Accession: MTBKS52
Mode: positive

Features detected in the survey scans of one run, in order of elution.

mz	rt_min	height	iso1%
142.967	0.04	1.1e1	-
236.944	0.06	9.1e0	-
159.969	0.10	1.0e1	-
102.018	0.11	9.1e0	-
135.953	0.14	1.1e1	-
258.891	0.14	9.2e0	-
117.937	0.15	1.8e1	-
186.960	0.17	3.2e1	-
142.964	0.18	1.1e1	-
143.965	0.19	2.1e1	-
117.941	0.19	2.0e1	-
139.968	0.19	1.1e1	-
112.965	0.20	1.1e1	-
156.970	0.22	1.2e1	-
186.966	0.24	2.7e1	-
130.970	0.25	4.3e1	-
142.970	0.27	9.6e0	-
130.014	0.29	8.4e0	-
145.935	0.30	2.6e1	-
143.970	0.30	1.7e1	-
258.889	0.30	1.5e1	-
163.947	0.33	1.0e1	-
130.973	0.35	4.4e1	-
303.894	0.35	9.7e0	-
118.948	0.36	1.0e1	-
102.014	0.37	9.8e0	-
117.938	0.38	2.5e1	-
195.917	0.38	1.1e1	-
114.974	0.38	1.1e1	-
158.008	0.40	1.4e1	-
143.967	0.41	2.2e1	-
186.965	0.42	2.5e1	-
135.948	0.43	1.3e1	-
130.971	0.46	3.7e1	-
118.946	0.47	1.8e1	-
186.962	0.48	2.8e1	-
182.966	0.49	1.0e1	-
107.954	0.49	9.1e0	-
114.971	0.50	1.2e1	-
135.951	0.51	1.2e1	-
143.964	0.52	2.6e1	-
130.012	0.52	9.9e0	-
112.961	0.52	1.5e1	-
128.953	0.54	3.6e1	-
158.011	0.57	1.7e1	-
143.968	0.59	2.3e1	-
159.974	0.59	8.1e0	-
117.940	0.60	2.2e1	-
113.966	0.61	4.4e1	-
143.963	0.61	2.2e1	-
107.953	0.61	1.2e1	-
186.966	0.63	2.7e1	-
142.970	0.63	1.4e1	-
128.957	0.63	3.5e1	-
129.142	0.68	1.1e1	-
146.169	0.68	3.6e1	-
100.027	0.70	5.0e1	-
411.936	0.70	4.9e1	-
528.886	0.70	3.6e1	-
555.870	0.70	3.6e1	-
645.854	0.70	3.5e1	-
105.007	0.70	2.9e1	-
327.903	0.70	2.9e1	-
298.952	0.70	2.6e1	-
232.930	0.70	2.4e1	-
569.849	0.70	1.0e1	-
216.915	0.70	9.1e0	-
269.957	0.71	5.0e1	-
527.896	0.71	3.9e1	-
702.805	0.71	3.8e1	-
452.910	0.71	3.2e1	-
754.860	0.71	3.1e1	-
556.863	0.71	2.9e1	-
613.890	0.71	2.9e1	-
152.040	0.71	2.5e1	-
447.830	0.71	1.8e1	-
784.826	0.71	1.7e1	-
102.028	0.71	1.6e1	-
867.871	0.71	1.1e1	-
263.939	0.72	3.6e1	-
123.047	0.72	3.1e1	-
557.853	0.72	2.8e1	-
115.993	0.72	2.7e1	-
116.990	0.72	2.6e1	-
151.956	0.72	2.0e1	-
297.952	0.72	2.0e1	-
156.020	0.72	1.9e1	-
446.838	0.72	1.9e1	-
271.953	0.72	1.6e1	-
105.965	0.72	1.1e1	-
483.862	0.73	2.4e1	-
244.877	0.73	2.4e1	-
224.916	0.73	2.0e1	-
185.967	0.73	1.7e1	-
680.707	0.77	4.1e1	-
999.531	0.78	4.9e1	-
947.564	0.78	4.3e1	-
530.760	0.78	4.1e1	-
1072.514	0.79	3.9e1	-
1344.361	0.79	3.6e1	-
